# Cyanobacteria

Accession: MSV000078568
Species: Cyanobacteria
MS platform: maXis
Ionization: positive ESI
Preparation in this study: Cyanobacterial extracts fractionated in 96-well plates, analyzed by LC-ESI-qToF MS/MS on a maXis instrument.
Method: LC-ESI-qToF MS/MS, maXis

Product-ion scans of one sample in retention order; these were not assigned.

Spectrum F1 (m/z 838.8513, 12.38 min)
(135.082 8)
(136.111 9)
(156.986 7)
(158.965 18)
(159.970 8)
(200.955 11)
(226.950 100)
(294.934 9)
(362.928 20)
(418.908 7)
(430.913 16)
(498.904 13)
(535.272 13)
(537.913 7)
(566.891 49)
(568.888 7)
(634.884 16)
(650.459 8)
(702.864 39)
(770.867 17)
(772.495 10)
(831.058 9)

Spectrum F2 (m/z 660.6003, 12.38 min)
(184.886 31)
(251.924 29)
(253.877 29)
(354.280 30)
(355.063 27)
(393.216 32)
(451.085 30)
(457.358 35)
(474.750 37)
(484.377 27)
(495.242 37)
(557.353 30)
(565.303 28)
(593.294 27)
(607.372 31)
(654.695 29)
(657.366 100)
(657.497 41)
(658.374 84)
(658.532 47)
(658.572 71)
(658.897 33)

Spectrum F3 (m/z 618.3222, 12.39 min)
(126.131 13)
(281.086 12)
(296.343 13)
(301.017 13)
(315.057 100)
(316.061 45)
(317.059 26)
(333.068 44)
(334.072 21)
(430.908 19)
(506.938 12)
(521.222 54)
(522.223 23)
(523.223 17)
(563.258 17)
(577.287 38)
(578.299 37)
(578.371 12)
(579.292 31)
(580.290 27)
(585.034 12)
(616.578 14)

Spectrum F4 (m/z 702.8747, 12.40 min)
(90.975 10)
(158.964 32)
(226.953 100)
(227.962 14)
(265.962 9)
(362.926 30)
(373.246 10)
(401.938 12)
(411.817 9)
(430.914 98)
(466.539 12)
(467.518 9)
(469.922 13)
(498.901 24)
(499.910 9)
(524.464 11)
(566.895 18)
(569.398 9)
(614.522 9)
(634.885 12)
(699.566 15)
(700.463 9)

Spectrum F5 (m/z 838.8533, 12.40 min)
(161.019 8)
(198.953 8)
(226.951 100)
(283.259 9)
(294.943 27)
(295.945 12)
(362.927 36)
(430.910 30)
(466.507 8)
(482.950 8)
(491.825 8)
(498.895 9)
(503.185 8)
(566.885 35)
(634.874 17)
(702.862 25)
(736.728 11)
(758.029 13)
(770.861 11)
(771.471 11)
(795.574 9)
(834.561 9)

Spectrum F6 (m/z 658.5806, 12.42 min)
(104.073 8)
(129.051 7)
(226.952 13)
(247.248 7)
(262.246 8)
(303.178 6)
(362.933 8)
(420.889 7)
(422.818 7)
(456.843 8)
(460.900 7)
(490.333 6)
(506.560 6)
(518.926 7)
(525.827 7)
(595.379 7)
(602.436 6)
(622.879 8)
(655.325 8)
(655.390 7)
(656.440 7)
(658.573 100)

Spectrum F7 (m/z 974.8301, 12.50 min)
(158.964 9)
(226.951 30)
(294.938 7)
(362.931 20)
(364.931 12)
(430.913 38)
(466.534 100)
(467.535 26)
(468.543 7)
(469.335 8)
(498.895 20)
(523.611 7)
(566.845 9)
(566.893 7)
(634.873 15)
(702.864 20)
(838.836 22)
(893.801 7)
(906.823 9)
(907.341 8)
(971.522 9)
(974.816 16)
